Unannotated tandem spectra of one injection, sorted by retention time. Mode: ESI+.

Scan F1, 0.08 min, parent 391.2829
113.058:32
148.942:92
166.974:20
261.094:25
279.110:100

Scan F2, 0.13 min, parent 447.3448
99.124:10
141.046:67
148.997:6
275.154:2
287.850:5
289.114:100
307.204:48
327.201:2
343.040:3
383.867:2
384.671:2
386.972:2
388.352:3
402.126:3
403.034:5
404.101:3
421.779:3
429.131:9
430.064:6
431.090:26
438.486:2

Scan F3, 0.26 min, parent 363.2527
99.136:30
149.025:11
247.072:100
265.097:17
327.243:4
344.955:16
345.889:4

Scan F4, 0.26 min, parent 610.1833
93.987:2
103.062:2
149.045:47
167.055:12
221.084:59
225.042:8
239.095:28
257.786:3
266.998:12
268.978:6
270.132:3
280.111:2
281.051:38
283.027:3
285.009:95
299.061:46
339.040:3
344.976:16
355.069:100
381.171:3
400.984:31
415.034:10
418.995:15
552.772:3

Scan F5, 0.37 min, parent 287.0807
147.959:2
177.051:100
187.160:2
213.212:3
224.983:4
229.152:2
245.148:2
259.222:3
269.076:14
270.260:6

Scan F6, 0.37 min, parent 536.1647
149.045:55
167.055:13
221.084:13
223.064:13
225.043:4
239.095:5
281.051:79
299.061:100
326.964:7
341.018:9
344.976:23
355.067:3
359.028:14
415.036:52
503.110:2

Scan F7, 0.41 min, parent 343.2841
118.989:45
164.914:6
209.056:5
213.175:4
230.198:5
231.092:100
240.208:28
243.113:48
255.141:7
258.097:5
258.900:9
261.888:4
268.225:4
269.147:5
279.143:4
280.124:4
283.065:17
284.030:5
285.147:5
287.142:5
298.051:4
299.116:16
300.976:5
302.045:4
306.232:4
313.140:6
325.112:54
326.057:27

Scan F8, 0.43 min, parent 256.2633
74.097:4
97.024:3
111.085:3
112.967:8
139.047:6
154.126:9
167.071:8
172.060:4
173.990:6
186.159:11
194.124:5
195.181:7
196.184:12
197.006:4
199.095:3
200.206:11
211.095:4
212.046:12
213.105:4
215.011:11
221.055:22
225.261:6
227.922:3
229.224:4
231.212:6
233.977:6
238.135:100
239.103:97

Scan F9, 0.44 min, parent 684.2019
105.050:3
149.044:29
221.084:34
223.063:10
225.042:28
239.094:18
281.051:17
285.008:21
299.062:10
315.713:4
341.018:57
355.070:65
359.028:100
400.982:11
418.997:4
429.088:37
434.853:3
468.909:3
507.383:3

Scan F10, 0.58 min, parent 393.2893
113.087:31
149.092:59
150.033:56
150.942:32
168.145:15
205.090:6
217.181:7
235.136:7
245.121:9
249.167:7
261.102:7
262.137:17
263.122:20
279.011:8
280.174:57
281.208:100
283.036:7
295.073:7
301.951:7
309.282:15
322.088:6
332.933:14
333.988:6
335.362:6
349.092:22
373.979:6
375.222:57
376.342:16

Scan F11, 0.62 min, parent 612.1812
114.127:5
149.044:29
213.266:5
217.236:5
221.084:36
222.086:8
223.079:13
239.096:13
243.897:7
267.278:5
281.051:15
282.053:8
285.009:31
286.014:11
287.007:25
299.060:14
301.057:8
355.069:67
356.070:33
357.067:100
359.307:5
402.982:10
414.901:5
417.033:12
420.993:6
440.922:5

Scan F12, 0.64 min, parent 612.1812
221.067:4
268.934:3
280.992:2
282.156:3
283.051:7
355.026:50
356.102:35
357.015:100
371.111:7
372.142:4
373.159:8
417.091:2
489.864:2
505.150:2
526.909:3
548.805:3
568.018:6
568.921:3
575.817:3
579.112:9
594.068:6
595.184:10
602.944:3
603.637:2

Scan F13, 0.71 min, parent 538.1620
281.070:6
282.060:4
283.018:11
495.014:2
505.052:37
519.863:7
521.138:100

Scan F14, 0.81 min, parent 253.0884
109.129:3
111.145:3
119.104:3
123.075:3
125.124:3
135.123:3
137.178:4
151.139:3
161.137:3
169.134:3
175.111:9
183.074:3
193.099:11
195.075:21
197.190:9
207.080:13
209.071:3
211.131:12
217.138:22
235.206:100
236.144:3

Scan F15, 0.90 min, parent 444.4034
256.941:15
271.062:17
282.115:10
305.266:11
314.230:12
324.087:12
328.813:9
340.939:17
344.235:10
346.061:10
356.966:9
358.928:29
359.958:13
362.929:13
376.898:16
383.918:34
384.941:38
386.435:18
387.254:20
400.052:19
400.943:50
409.330:11
413.171:15
417.042:8
425.943:51
427.081:100
428.148:14
429.166:11

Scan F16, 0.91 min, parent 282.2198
104.107:1
125.096:1
186.227:1
247.242:4
265.254:3
282.221:100

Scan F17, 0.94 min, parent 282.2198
95.068:3
99.124:3
110.088:3
134.141:5
140.075:4
149.136:6
151.076:3
152.982:2
164.931:8
176.159:5
183.098:5
184.080:6
186.080:4
190.178:4
191.221:5
193.189:7
203.217:2
208.145:4
222.137:12
224.217:3
226.242:6
237.214:5
238.115:4
239.818:3
240.958:2
246.175:9
264.215:31
265.246:100

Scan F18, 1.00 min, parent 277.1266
111.962:2
121.101:4
125.104:4
130.959:4
143.013:3
149.049:12
151.123:9
158.900:3
161.083:3
165.040:8
179.077:6
181.119:3
182.991:3
190.885:2
192.974:10
203.082:100
204.956:2
207.188:3
217.157:22
217.934:6
231.158:20
233.124:4
236.016:5
241.093:19
241.968:7
248.912:5
259.167:55
260.074:13

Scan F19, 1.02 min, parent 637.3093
525.276:4
551.997:3
552.995:9
576.777:3
578.036:4
581.268:100
584.439:2
592.971:11
593.800:7
606.235:3
611.028:2
615.178:5
619.050:20
619.967:4

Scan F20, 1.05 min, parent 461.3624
141.122:14
155.051:10
216.062:7
221.922:7
275.254:8
287.688:6
289.059:26
300.017:7
303.217:24
321.217:20
337.295:7
347.044:6
375.963:13
376.994:29
379.465:15
397.984:27
398.994:19
400.861:47
401.808:26
403.086:13
416.979:41
417.854:30
419.719:14
425.048:11
426.095:7
443.096:100
444.058:37
445.103:8

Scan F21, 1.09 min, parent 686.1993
221.074:9
340.992:8
342.133:7
343.070:9
355.129:16
356.226:4
357.220:23
371.115:4
429.106:66
430.110:49
431.098:100
431.846:7
445.122:4
447.243:6
481.477:4
601.012:10
623.238:9
624.157:4
625.886:5
642.150:16
642.934:9
653.110:5
659.099:7
664.178:5
667.994:26
669.046:15
677.404:6
679.663:4

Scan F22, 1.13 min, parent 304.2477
113.024:15
123.164:5
138.045:6
164.882:6
184.152:21
193.034:4
199.998:13
203.029:4
215.182:13
218.906:18
234.196:5
237.744:10
240.864:7
244.005:17
244.997:5
246.845:6
247.978:9
250.043:4
255.940:5
259.328:9
260.004:17
268.167:5
276.992:9
286.229:98
287.101:100

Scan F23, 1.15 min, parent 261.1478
121.086:3
123.061:8
133.148:6
135.172:13
142.984:3
155.075:5
164.996:10
171.066:8
173.144:6
179.120:5
182.132:3
185.007:6
185.995:6
191.010:5
200.975:22
203.079:4
203.988:4
205.143:5
215.094:43
216.958:22
218.835:27
219.906:31
220.904:6
226.064:8
230.921:9
233.139:5
243.089:100
244.010:14

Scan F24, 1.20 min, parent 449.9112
182.095:4
197.157:4
258.091:5
262.112:6
270.860:4
282.172:4
291.078:5
314.773:6
316.229:7
353.957:7
361.073:4
362.055:6
364.152:6
365.003:12
366.018:4
368.028:9
371.358:6
389.916:11
390.973:9
394.113:4
401.200:4
405.829:19
414.160:7
431.782:48
432.944:100
434.226:13
435.460:9
441.148:9

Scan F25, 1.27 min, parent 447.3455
85.043:11
99.133:16
141.000:70
148.991:4
287.850:3
289.051:100
307.100:45
361.885:2
384.085:3
386.864:3
402.777:5
403.885:2
405.924:2
428.992:8
430.156:6
431.114:19
443.402:2

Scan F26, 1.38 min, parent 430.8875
208.893:12
210.954:6
318.883:54
320.888:100
413.180:4

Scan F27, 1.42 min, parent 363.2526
99.109:26
149.024:17
247.046:100
265.093:16
303.109:3
318.933:2
327.891:2
345.020:14
346.020:5

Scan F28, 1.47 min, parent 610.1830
149.044:14
167.055:4
221.084:29
239.095:15
266.999:4
281.051:18
285.009:27
299.061:19
344.978:4
355.070:100
400.984:9
415.036:10
418.995:6
489.054:2

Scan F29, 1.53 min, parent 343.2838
101.124:14
118.978:39
125.058:2
142.975:4
152.031:3
155.077:2
163.118:3
164.952:2
197.085:2
231.078:100
240.210:21
243.101:40
255.233:2
269.065:3
271.128:3
280.124:4
280.920:3
283.055:12
284.998:4
285.945:6
298.966:12
299.882:4
301.230:6
302.091:7
315.363:4
325.082:44
326.172:3
326.938:9

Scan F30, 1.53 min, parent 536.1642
147.066:3
149.045:57
167.055:12
221.084:12
223.063:10
225.043:3
239.095:5
281.051:78
299.061:100
326.966:6
341.018:9
344.976:23
355.070:3
359.028:15
415.036:50
503.110:3

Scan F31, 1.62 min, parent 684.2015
102.955:4
124.858:3
135.828:3
149.045:33
158.938:3
167.055:7
174.858:3
221.084:38
223.065:6
225.042:31
225.272:4
239.095:19
255.242:3
281.050:13
285.009:25
299.060:17
312.985:4
324.991:4
341.017:60
355.069:65
359.028:100
400.982:8
410.341:4
415.466:3
429.088:31
439.193:4
475.002:5
570.932:5

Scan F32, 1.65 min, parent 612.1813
112.104:6
149.045:35
151.043:6
182.936:6
221.084:32
222.085:8
223.080:12
239.095:16
272.720:6
281.051:16
283.049:14
285.009:27
286.010:11
287.006:19
299.061:13
300.061:7
301.059:17
355.069:65
356.070:35
357.067:100
402.981:8
417.037:11
420.993:7
454.527:5
493.499:5
521.498:6
596.829:5
599.910:5

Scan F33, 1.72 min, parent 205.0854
124.139:11
141.146:36
147.135:33
149.073:100
161.026:11
164.115:78
169.141:9
177.209:70
187.218:75
188.144:5

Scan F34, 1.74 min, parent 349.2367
99.104:16
149.013:26
173.125:4
203.193:4
206.914:4
222.031:3
233.052:100
239.041:3
243.776:3
246.925:64
251.200:23
257.259:3
264.022:7
265.206:17
269.914:3
273.725:7
278.000:3
285.977:5
286.928:8
289.223:4
290.831:3
293.109:4
305.049:16
307.956:4
313.139:5
331.168:37
332.026:12
333.055:3

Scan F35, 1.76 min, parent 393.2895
72.102:19
113.015:47
149.055:84
149.994:78
151.052:37
169.122:20
262.229:17
263.168:28
277.290:16
279.208:25
280.171:76
281.173:77
305.144:18
307.937:20
308.825:24
321.032:10
330.283:10
333.085:26
333.987:31
347.154:22
348.999:17
349.944:28
351.037:10
357.089:18
364.267:10
365.709:24
375.138:100
376.134:38

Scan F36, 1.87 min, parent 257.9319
101.050:6
125.115:4
129.090:3
132.029:2
147.135:7
169.151:11
174.063:7
186.181:3
187.240:4
188.159:7
195.169:4
196.233:20
197.092:3
198.065:4
199.088:16
201.020:14
212.147:9
213.185:11
213.887:4
215.105:4
216.161:14
216.927:38
222.996:11
231.976:6
239.200:26
240.166:44
241.095:100
241.938:5

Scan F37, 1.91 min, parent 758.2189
265.148:3
280.999:84
341.005:24
354.995:19
415.105:14
429.012:54
445.220:4
503.117:100
519.239:5
548.761:3
604.566:4
638.021:3
652.211:3
655.083:4
673.005:9
696.788:4
699.033:4
712.397:5
713.799:7
714.796:3
721.857:4
723.724:3
725.140:6
727.736:8
731.608:4
733.772:3
739.758:5
740.532:8

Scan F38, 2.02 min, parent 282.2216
111.100:7
149.122:3
156.144:12
163.191:3
168.056:5
169.134:3
170.033:4
175.184:3
177.018:6
181.160:6
184.185:5
193.153:4
194.154:2
197.026:5
219.145:5
222.221:3
223.036:5
226.218:9
228.208:7
235.168:2
236.232:7
239.072:7
240.143:9
246.234:4
247.233:52
256.095:3
264.151:55
265.181:100

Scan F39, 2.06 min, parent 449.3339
109.120:28
141.128:21
142.124:20
270.053:17
290.068:23
291.090:15
308.216:20
309.244:17
314.777:14
336.194:10
360.958:18
362.755:14
363.907:33
364.896:33
371.005:24
374.914:17
387.115:31
388.888:17
389.984:21
393.176:14
405.193:48
406.219:25
414.345:14
420.890:13
430.995:100
432.214:92
440.785:11
443.957:21

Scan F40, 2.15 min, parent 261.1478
118.972:12
133.070:10
154.977:3
159.070:3
160.993:8
163.034:17
167.068:7
170.032:7
173.954:3
177.119:7
184.222:4
189.133:18
197.180:6
201.035:23
202.176:3
203.156:4
204.152:4
205.124:16
214.949:21
216.951:35
217.998:12
218.820:14
219.992:8
233.086:7
243.130:100
244.058:25

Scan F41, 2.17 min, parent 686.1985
221.085:2
340.948:7
343.020:10
355.133:7
356.030:6
357.151:7
429.198:42
430.040:29
431.038:100
446.096:5
505.253:5
565.011:4
579.026:5
586.318:3
588.233:5
605.063:3
622.867:4
623.918:2
625.973:10
642.266:12
642.969:2
643.840:3
650.006:5
651.427:3
652.678:3
667.989:8
669.205:12
674.486:2

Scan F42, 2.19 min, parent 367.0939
117.038:5
175.108:14
212.970:2
220.873:3
233.280:5
251.215:2
264.028:3
281.842:2
291.167:4
307.036:4
308.081:6
308.990:100
322.938:6
323.897:4
339.983:40
349.239:26

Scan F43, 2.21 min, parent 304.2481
113.021:18
129.158:4
163.046:9
203.114:4
205.077:9
206.042:4
215.138:12
218.837:8
223.063:21
233.247:4
235.880:8
240.078:11
241.046:15
243.933:21
244.962:34
245.858:6
258.052:13
261.023:8
262.232:10
268.191:19
269.164:10
273.027:5
276.242:6
277.910:10
286.083:29
287.178:100

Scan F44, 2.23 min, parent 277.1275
92.988:4
125.108:3
127.171:5
145.156:3
147.165:2
153.020:2
171.209:7
181.211:4
183.127:5
190.958:2
201.208:2
203.081:100
213.194:3
216.945:3
219.957:3
221.200:7
231.087:13
233.025:7
235.157:9
236.024:2
249.203:6
259.254:64

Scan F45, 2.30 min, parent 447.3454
99.127:14
141.052:66
149.021:7
287.785:7
289.094:100
307.097:45
359.231:3
361.949:3
365.903:2
386.965:2
401.918:2
402.954:3
429.062:13
430.266:8
431.103:21

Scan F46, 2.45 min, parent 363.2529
99.035:32
149.016:15
243.119:3
247.008:100
265.140:18
345.049:13
346.119:6

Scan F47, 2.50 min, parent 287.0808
177.030:100
189.043:5
197.196:3
199.072:2
213.172:5
243.195:3
250.867:2
269.111:19
270.026:4

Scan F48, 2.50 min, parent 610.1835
149.045:16
167.056:3
221.084:28
225.043:3
239.095:13
266.998:4
281.051:15
285.009:28
299.061:16
344.975:4
355.070:100
400.983:11
415.036:10
418.995:8
489.052:2

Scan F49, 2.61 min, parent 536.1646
114.091:3
147.066:3
149.045:59
167.055:14
221.084:11
223.063:9
225.042:3
239.093:5
281.051:70
299.061:100
326.966:7
341.019:9
344.976:25
359.028:15
415.036:40

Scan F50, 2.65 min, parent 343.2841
111.045:9
157.049:28
162.096:13
185.122:25
207.199:10
237.880:100
243.134:30
257.167:21
261.189:9
307.952:14
310.896:23
325.283:63

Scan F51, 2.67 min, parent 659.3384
213.079:2
225.126:3
253.014:18
292.165:3
310.207:2
350.129:38
363.136:3
406.361:2
407.212:100
447.287:35
448.051:3
491.256:2
516.248:2
544.248:19
603.263:3
613.330:4
627.252:37
632.053:2
640.787:3
641.437:9
642.658:4
650.285:3

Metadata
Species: Homo sapiens
Mass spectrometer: LTQ Orbitrap Velos
Strain: Calu-3
Time: 0 h
Method: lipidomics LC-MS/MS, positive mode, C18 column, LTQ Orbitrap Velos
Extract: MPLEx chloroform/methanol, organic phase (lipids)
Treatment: pandemic H1N1 influenza virus (Cal04)
Material: cultured lung cells, lipid extract
Study: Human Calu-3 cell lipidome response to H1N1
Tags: omics, lipidomics, H7N9
